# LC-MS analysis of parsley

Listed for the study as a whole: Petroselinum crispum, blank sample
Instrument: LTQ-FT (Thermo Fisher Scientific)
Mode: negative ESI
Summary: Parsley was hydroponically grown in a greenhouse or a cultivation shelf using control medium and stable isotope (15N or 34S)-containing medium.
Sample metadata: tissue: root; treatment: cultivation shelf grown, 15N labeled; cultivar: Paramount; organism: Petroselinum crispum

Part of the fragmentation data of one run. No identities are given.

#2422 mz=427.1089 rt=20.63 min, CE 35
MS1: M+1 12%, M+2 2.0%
idx	m/z (Th)	Abundance [%]
1	341.2443	4
2	381.2843	3
3	383.2338	100
4	409.1147	2

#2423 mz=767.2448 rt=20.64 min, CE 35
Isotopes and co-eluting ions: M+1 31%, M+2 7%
idx	m/z (Th)	Abundance [%]
1	401.4084	12
2	675.6866	100

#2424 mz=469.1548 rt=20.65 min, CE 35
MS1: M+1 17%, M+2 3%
idx	m/z (Th)	Abundance [%]
1	339.2294	100
2	340.2960	24
3	341.2704	3
4	366.0296	3
5	366.7568	7
6	385.9972	10
7	404.9531	4
8	410.3466	3
9	426.0043	2
10	433.7561	3
11	452.1657	4

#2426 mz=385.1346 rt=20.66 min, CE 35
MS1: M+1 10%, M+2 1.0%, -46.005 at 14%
idx	m/z (Th)	Abundance [%]
1	339.1783	100

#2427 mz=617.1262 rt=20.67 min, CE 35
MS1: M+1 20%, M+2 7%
idx	m/z (Th)	Abundance [%]
1	180.9703	3
2	213.1612	2
3	257.1547	13
4	274.0957	4
5	275.1631	37
6	291.0901	6
7	307.1707	16
8	308.3398	13
9	309.1082	100
10	340.1099	5
11	341.0837	42
12	486.3704	10
13	487.2650	29
14	598.1580	5
15	599.1538	16

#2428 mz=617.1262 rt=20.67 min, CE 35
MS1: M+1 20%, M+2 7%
idx	m/z (Th)	Abundance [%]
1	213.1562	2
2	257.0594	13
3	275.1185	36
4	276.2024	3
5	291.0869	6
6	307.1125	12
7	308.0666	2
8	309.1504	100
9	310.1127	14
10	341.0207	47
11	342.1797	6
12	487.1710	37
13	488.2637	7
14	599.1890	18
15	600.1844	5

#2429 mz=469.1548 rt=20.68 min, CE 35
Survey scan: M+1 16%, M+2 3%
idx	m/z (Th)	Abundance [%]
1	187.9395	3
2	241.1447	3
3	339.2570	100
4	340.2536	20
5	386.2513	3
6	396.1208	2
7	424.2935	5
8	451.9782	4
9	454.5108	11

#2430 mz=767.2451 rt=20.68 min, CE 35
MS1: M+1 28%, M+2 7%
idx	m/z (Th)	Abundance [%]
1	637.0572	76
2	669.0247	44
3	704.9517	100
4	747.5963	68

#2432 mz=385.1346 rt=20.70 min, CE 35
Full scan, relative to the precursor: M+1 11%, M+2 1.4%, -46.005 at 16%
idx	m/z (Th)	Abundance [%]
1	339.1544	100

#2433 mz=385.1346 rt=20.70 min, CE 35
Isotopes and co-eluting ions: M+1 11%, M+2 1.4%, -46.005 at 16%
idx	m/z (Th)	Abundance [%]
1	339.2351	8
2	340.2703	100

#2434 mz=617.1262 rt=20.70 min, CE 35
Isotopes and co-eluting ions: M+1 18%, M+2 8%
idx	m/z (Th)	Abundance [%]
1	181.0826	3
2	257.0493	14
3	275.1107	39
4	276.1086	5
5	291.0537	4
6	307.1023	16
7	308.2984	7
8	309.1457	100
9	310.1144	14
10	341.0527	45
11	342.0645	5
12	487.1728	40
13	488.1835	7
14	599.1341	18
15	600.1832	5

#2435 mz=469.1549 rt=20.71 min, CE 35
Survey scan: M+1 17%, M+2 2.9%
idx	m/z (Th)	Abundance [%]
1	271.2294	2
2	339.2421	100
3	340.1887	22
4	341.2675	6
5	379.0910	2
6	383.1062	4
7	386.2324	3
8	423.0809	10
9	425.9033	3
10	432.3467	9
11	452.0303	6

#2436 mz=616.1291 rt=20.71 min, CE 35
idx	m/z (Th)	Abundance [%]
1	181.0860	6
2	212.0428	2
3	213.1588	4
4	256.1112	16
5	257.0636	12
6	274.1392	38
7	275.1560	30
8	290.1255	4
9	291.1330	3
10	306.0702	10
11	307.0901	12
12	308.0941	100
13	309.1855	65
14	340.0602	41
15	341.0565	32
16	341.9111	3
17	468.1473	3
18	485.0024	3
19	486.2191	45
20	487.1765	7
21	580.3350	3
22	598.1714	26

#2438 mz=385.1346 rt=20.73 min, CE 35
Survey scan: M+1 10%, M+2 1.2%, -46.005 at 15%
idx	m/z (Th)	Abundance [%]
1	339.2001	100

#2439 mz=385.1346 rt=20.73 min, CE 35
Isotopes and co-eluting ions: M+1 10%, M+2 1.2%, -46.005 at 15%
idx	m/z (Th)	Abundance [%]
1	339.3075	15
2	340.2603	100

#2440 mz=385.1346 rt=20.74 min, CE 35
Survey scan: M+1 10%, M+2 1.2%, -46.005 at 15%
idx	m/z (Th)	Abundance [%]
1	339.2263	6
2	340.3377	35
3	341.1614	100

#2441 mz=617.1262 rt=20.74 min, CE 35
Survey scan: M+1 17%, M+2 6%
idx	m/z (Th)	Abundance [%]
1	181.0170	2
2	213.0691	4
3	257.1304	12
4	275.1642	37
5	276.0955	4
6	291.1396	4
7	307.1273	16
8	308.2490	4
9	309.1188	100
10	310.1847	13
11	341.0769	49
12	342.1699	6
13	487.1033	36
14	488.2715	7
15	599.1817	17
16	600.2525	3

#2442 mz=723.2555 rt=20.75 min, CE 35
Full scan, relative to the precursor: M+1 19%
idx	m/z (Th)	Abundance [%]
1	322.9910	2
2	369.3158	2
3	383.1661	100
4	590.8835	4
5	591.5688	3
6	619.2005	5
7	678.9618	4
8	703.3471	98
9	704.4501	3

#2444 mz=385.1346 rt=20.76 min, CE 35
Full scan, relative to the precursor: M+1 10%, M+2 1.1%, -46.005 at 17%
idx	m/z (Th)	Abundance [%]
1	339.4350	15
2	340.2015	100

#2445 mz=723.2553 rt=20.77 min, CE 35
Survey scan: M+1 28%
idx	m/z (Th)	Abundance [%]
1	383.1730	100
2	530.8990	3
3	591.0573	3
4	619.0566	5
5	703.4240	83
6	705.1066	6

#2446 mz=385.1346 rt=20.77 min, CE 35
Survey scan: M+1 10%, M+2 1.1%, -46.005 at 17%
idx	m/z (Th)	Abundance [%]
1	339.1759	6
2	340.3563	20
3	341.2575	100

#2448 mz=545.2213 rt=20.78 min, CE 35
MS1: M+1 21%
idx	m/z (Th)	Abundance [%]
1	187.1159	8
2	205.1575	100
3	220.9061	10
4	333.2114	31
5	367.2802	16
6	383.3922	48
7	387.8554	12
8	396.8233	8
9	413.1549	27
10	414.1738	11
11	419.4501	19
12	423.1787	30
13	455.2780	5
14	477.4011	6
15	485.3462	7
16	499.2586	95
17	503.2070	27
18	509.7319	6
19	527.3293	63

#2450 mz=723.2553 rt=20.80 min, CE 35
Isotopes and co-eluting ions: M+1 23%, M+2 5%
idx	m/z (Th)	Abundance [%]
1	383.2735	100
2	703.4504	42

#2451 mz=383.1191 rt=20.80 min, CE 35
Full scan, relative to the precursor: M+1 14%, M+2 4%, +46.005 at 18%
idx	m/z (Th)	Abundance [%]
1	112.9437	47
2	128.9754	7
3	141.0175	3
4	142.9749	2
5	157.0711	14
6	160.9882	23
7	174.9533	41
8	189.1584	3
9	207.1644	93
10	231.0463	2
11	246.9413	5
12	265.0912	7
13	307.2064	4
14	321.1945	31
15	323.0792	72
16	337.2033	6
17	339.2249	4
18	341.1607	13
19	347.2466	5
20	365.2470	100

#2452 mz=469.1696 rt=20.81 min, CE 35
idx	m/z (Th)	Abundance [%]
1	339.2475	100
2	383.0847	5
3	385.0374	19
4	423.0390	17

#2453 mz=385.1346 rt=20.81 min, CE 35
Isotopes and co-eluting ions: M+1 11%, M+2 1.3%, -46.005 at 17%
idx	m/z (Th)	Abundance [%]
1	339.1843	5
2	340.3927	24
3	341.1901	100

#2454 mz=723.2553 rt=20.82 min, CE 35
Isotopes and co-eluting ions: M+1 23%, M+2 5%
idx	m/z (Th)	Abundance [%]
1	383.2103	57
2	384.3403	9
3	401.3842	9
4	516.2720	3
5	543.5513	3
6	614.2321	5
7	620.1603	3
8	680.5267	3
9	703.3762	82
10	704.3524	100
11	705.0187	4
12	706.0422	3

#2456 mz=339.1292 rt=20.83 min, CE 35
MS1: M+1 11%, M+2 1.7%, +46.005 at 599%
idx	m/z (Th)	Abundance [%]
1	160.9967	8
2	207.0563	100

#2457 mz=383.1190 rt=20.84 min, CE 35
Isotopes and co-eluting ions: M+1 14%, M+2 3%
idx	m/z (Th)	Abundance [%]
1	112.9417	42
2	128.9564	11
3	139.1450	2
4	156.9241	14
5	158.8785	3
6	160.9793	18
7	172.9372	4
8	175.0038	45
9	189.1886	2
10	207.0478	100
11	247.0680	8
12	249.0912	5
13	265.1039	11
14	277.1625	2
15	321.2195	15
16	323.1596	69
17	337.2267	6
18	341.2293	10
19	347.2051	14
20	365.2307	92

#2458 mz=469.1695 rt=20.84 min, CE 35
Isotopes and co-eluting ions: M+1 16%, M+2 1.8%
idx	m/z (Th)	Abundance [%]
1	339.2146	100
2	383.2830	5
3	385.3077	13
4	422.8393	17

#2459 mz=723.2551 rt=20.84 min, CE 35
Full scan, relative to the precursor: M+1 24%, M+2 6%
idx	m/z (Th)	Abundance [%]
1	363.0785	2
2	383.1440	57
3	384.2106	11
4	419.1708	3
5	514.1520	2
6	515.3727	7
7	592.0637	6
8	620.6599	3
9	661.9466	7
10	703.4089	100
11	704.4390	17

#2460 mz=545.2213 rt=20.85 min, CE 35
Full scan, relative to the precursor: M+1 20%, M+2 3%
idx	m/z (Th)	Abundance [%]
1	186.9242	9
2	205.0195	67
3	294.9658	5
4	339.2949	5
5	351.3137	5
6	353.0203	3
7	383.2786	10
8	407.2844	5
9	413.3269	30
10	419.3093	3
11	424.1023	7
12	481.2883	8
13	485.4149	5
14	499.2651	100
15	503.4628	3
16	525.4034	4
17	527.1871	9

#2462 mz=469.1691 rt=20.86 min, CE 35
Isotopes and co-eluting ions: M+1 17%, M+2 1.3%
idx	m/z (Th)	Abundance [%]
1	339.2880	100
2	384.2673	3
3	385.0194	14
4	423.0654	9

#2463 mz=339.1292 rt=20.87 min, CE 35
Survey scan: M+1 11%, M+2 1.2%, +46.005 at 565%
idx	m/z (Th)	Abundance [%]
1	161.0391	8
2	207.0975	100
3	233.0606	3

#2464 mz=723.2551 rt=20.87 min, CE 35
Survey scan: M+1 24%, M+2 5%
idx	m/z (Th)	Abundance [%]
1	383.3198	100
2	384.3356	12
3	591.3375	5
4	693.2393	2
5	703.3992	50
6	704.4645	17

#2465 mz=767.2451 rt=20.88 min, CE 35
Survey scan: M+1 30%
idx	m/z (Th)	Abundance [%]
1	383.2930	100
2	427.2518	3
3	558.9390	2
4	668.7764	3
5	720.9319	2
6	747.3937	44

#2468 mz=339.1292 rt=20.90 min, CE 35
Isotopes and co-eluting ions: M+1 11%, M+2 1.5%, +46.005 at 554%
idx	m/z (Th)	Abundance [%]
1	160.9587	6
2	207.1124	100
3	233.0999	2

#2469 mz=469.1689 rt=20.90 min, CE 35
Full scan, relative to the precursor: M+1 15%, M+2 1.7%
idx	m/z (Th)	Abundance [%]
1	323.3845	5
2	339.2772	100
3	340.2092	16
4	383.1101	4
5	384.2600	10
6	405.4309	3
7	423.4343	2
8	427.2516	2

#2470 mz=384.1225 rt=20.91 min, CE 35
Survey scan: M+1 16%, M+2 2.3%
idx	m/z (Th)	Abundance [%]
1	112.9444	53
2	114.1011	19
3	134.9501	4
4	138.0165	5
5	157.0837	42
6	160.9959	16
7	161.9601	8
8	174.9869	63
9	176.0385	23
10	207.0092	100
11	208.0919	67
12	247.0446	9
13	266.2043	11
14	321.1648	27
15	322.2129	34
16	323.1642	31
17	324.2260	90
18	337.2388	4
19	347.2939	6
20	348.2185	8
21	365.3042	56
22	366.1581	79

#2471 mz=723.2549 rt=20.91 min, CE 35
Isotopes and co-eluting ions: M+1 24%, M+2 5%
idx	m/z (Th)	Abundance [%]
1	383.1847	100
2	384.1865	10

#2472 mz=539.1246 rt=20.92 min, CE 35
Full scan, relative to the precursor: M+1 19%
idx	m/z (Th)	Abundance [%]
1	198.7637	9
2	333.3046	33
3	364.9677	19
4	383.2018	23
5	405.0518	33
6	420.9371	12
7	422.8175	11
8	447.0660	100
9	451.3184	26
10	476.8068	11
11	479.2035	18
12	493.3377	90
13	495.2693	76
14	501.0467	16
15	503.3276	40
16	520.6103	27
17	521.5098	22

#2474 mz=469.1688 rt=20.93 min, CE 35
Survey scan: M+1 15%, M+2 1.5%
idx	m/z (Th)	Abundance [%]
1	339.2859	100
2	383.2183	4
3	385.2670	4
4	423.0865	3

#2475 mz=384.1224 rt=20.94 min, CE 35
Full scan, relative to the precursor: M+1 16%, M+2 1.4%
idx	m/z (Th)	Abundance [%]
1	112.9430	51
2	113.9027	25
3	128.8884	6
4	138.9358	5
5	156.9145	22
6	158.0516	18
7	174.9012	53
8	176.0726	21
9	207.0811	100
10	208.1329	59
11	248.2527	6
12	266.2028	9
13	322.0360	49
14	323.1071	43
15	324.1805	49
16	339.0119	5
17	340.0356	4
18	342.0386	5
19	347.1522	4
20	348.4211	8
21	365.3102	53
22	366.2481	94

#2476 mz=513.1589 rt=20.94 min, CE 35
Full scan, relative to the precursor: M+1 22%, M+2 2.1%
idx	m/z (Th)	Abundance [%]
1	170.9608	6
2	172.9979	5
3	320.9470	12
4	339.0190	3
5	353.2307	6
6	355.0064	3
7	383.1235	98
8	437.2609	20
9	455.3771	12
10	493.2834	100
11	495.2344	8

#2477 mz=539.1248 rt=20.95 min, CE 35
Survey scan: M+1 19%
idx	m/z (Th)	Abundance [%]
1	173.0175	3
2	199.1762	8
3	260.9748	21
4	292.9637	9
5	315.2773	5
6	327.3215	6
7	335.3046	3
8	363.1594	9
9	377.4033	14
10	388.8925	21
11	405.2443	34
12	407.1445	5
13	409.2708	14
14	451.4141	4
15	453.1885	4
16	477.4385	4
17	479.1330	14
18	493.2715	100
19	495.2366	37
20	501.6941	8
21	503.1658	6
22	521.2409	27

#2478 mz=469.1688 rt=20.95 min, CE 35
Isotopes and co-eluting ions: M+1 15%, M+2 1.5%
idx	m/z (Th)	Abundance [%]
1	339.2787	10
2	340.2015	20
3	341.1862	100
4	425.0224	2

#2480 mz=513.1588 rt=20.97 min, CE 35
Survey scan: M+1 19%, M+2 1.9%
idx	m/z (Th)	Abundance [%]
1	321.1913	9
2	339.1390	5
3	383.1783	100
4	409.1617	3
5	425.1777	9
6	447.2173	8
7	481.5152	4
8	493.3056	97

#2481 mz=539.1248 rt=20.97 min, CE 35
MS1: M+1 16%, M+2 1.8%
idx	m/z (Th)	Abundance [%]
1	198.9071	100
2	309.9376	13
3	313.0342	3
4	347.0008	8
5	365.2446	17
6	377.2479	14
7	383.1466	9
8	403.4916	19
9	409.1776	37
10	438.2994	7
11	449.2676	14
12	453.1434	9
13	465.3535	6
14	479.2642	47
15	487.1866	16
16	493.2326	47
17	495.1345	47
18	501.4224	26
19	503.1601	79
20	521.0714	19

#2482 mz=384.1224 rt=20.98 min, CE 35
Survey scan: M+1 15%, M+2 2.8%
idx	m/z (Th)	Abundance [%]
1	112.8631	52
2	114.0500	17
3	129.0755	12
4	142.9996	5
5	156.9979	20
6	157.9211	4
7	161.0211	20
8	174.9889	45
9	176.1486	19
10	207.1365	100
11	208.0177	44
12	265.0525	6
13	266.1335	6
14	296.0443	5
15	321.1897	19
16	322.1081	33
17	323.0985	56
18	324.1999	73
19	347.1655	13
20	348.3318	9
21	365.1667	67
22	366.2153	73

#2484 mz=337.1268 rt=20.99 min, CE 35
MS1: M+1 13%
idx	m/z (Th)	Abundance [%]
1	118.0018	8
2	129.0779	44
3	141.0185	5
4	174.0971	21
5	175.2012	5
6	205.0483	4
7	228.8143	9
8	245.1721	36
9	265.1901	4
10	267.2501	4
11	272.9380	4
12	277.2139	100
13	291.0908	7
14	293.2646	10
15	307.3527	4
16	309.1390	6

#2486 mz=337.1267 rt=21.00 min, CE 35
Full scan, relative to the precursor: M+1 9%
idx	m/z (Th)	Abundance [%]
1	129.0147	91
2	148.9903	9
3	174.0052	6
4	175.1376	20
5	216.9807	11
6	245.0742	40
7	264.7428	5
8	275.3168	3
9	277.2094	100
10	290.9517	24
11	293.3573	6
12	319.2723	44

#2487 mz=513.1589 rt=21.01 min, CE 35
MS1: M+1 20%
idx	m/z (Th)	Abundance [%]
1	309.3573	4
2	383.2328	100
3	422.2133	3
4	451.4844	3
5	479.2889	4
6	493.0883	39

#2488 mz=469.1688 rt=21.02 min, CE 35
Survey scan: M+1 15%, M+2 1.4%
idx	m/z (Th)	Abundance [%]
1	339.2479	13
2	340.2028	20
3	341.2446	100

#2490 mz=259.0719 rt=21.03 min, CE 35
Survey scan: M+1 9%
idx	m/z (Th)	Abundance [%]
1	128.9421	100
2	213.1020	5

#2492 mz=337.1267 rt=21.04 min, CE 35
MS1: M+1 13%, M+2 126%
idx	m/z (Th)	Abundance [%]
1	115.1517	4
2	128.9724	100
3	237.2008	2
4	243.1695	5
5	245.1979	6
6	264.9853	2
7	277.0847	45
8	290.8806	3
9	291.9045	4
10	319.2172	5

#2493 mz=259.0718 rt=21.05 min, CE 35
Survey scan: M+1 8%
idx	m/z (Th)	Abundance [%]
1	129.0398	100

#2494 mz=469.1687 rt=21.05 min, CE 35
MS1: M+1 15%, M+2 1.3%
idx	m/z (Th)	Abundance [%]
1	341.1504	100

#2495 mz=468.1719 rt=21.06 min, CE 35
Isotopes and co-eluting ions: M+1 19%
idx	m/z (Th)	Abundance [%]
1	334.2187	12
2	344.0437	10
3	392.1804	31
4	406.3111	26
5	425.1171	9
6	436.4471	100

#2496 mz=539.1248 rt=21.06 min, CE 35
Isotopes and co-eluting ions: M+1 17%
idx	m/z (Th)	Abundance [%]
1	154.9751	20
2	156.1350	6
3	199.1102	100
4	200.0668	57
5	226.1793	12
6	305.1927	10
7	350.0409	58
8	382.7703	9
9	406.2834	17
10	408.3181	10
11	409.2989	11
12	410.2292	7
13	437.3654	21
14	454.0546	31
15	480.0511	69
16	493.2245	8
17	494.9970	46
18	496.6630	31

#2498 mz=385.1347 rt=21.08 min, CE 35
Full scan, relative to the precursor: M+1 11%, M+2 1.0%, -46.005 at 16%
idx	m/z (Th)	Abundance [%]
1	339.1568	100

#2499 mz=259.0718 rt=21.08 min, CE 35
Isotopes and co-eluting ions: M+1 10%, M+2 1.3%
idx	m/z (Th)	Abundance [%]
1	129.0090	100
2	212.8416	3

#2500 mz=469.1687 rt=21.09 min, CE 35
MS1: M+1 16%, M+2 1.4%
idx	m/z (Th)	Abundance [%]
1	339.3888	2
2	341.2241	100

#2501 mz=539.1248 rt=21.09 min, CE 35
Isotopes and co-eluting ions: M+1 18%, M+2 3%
idx	m/z (Th)	Abundance [%]
1	197.1993	28
2	198.9261	49
3	199.9892	31
4	301.0433	21
5	313.9663	15
6	318.8130	13
7	331.0703	7
8	350.1837	4
9	363.0673	18
10	410.1326	56
11	467.6848	17
12	493.7787	100
13	496.1212	26
14	522.1453	32
15	522.9865	12
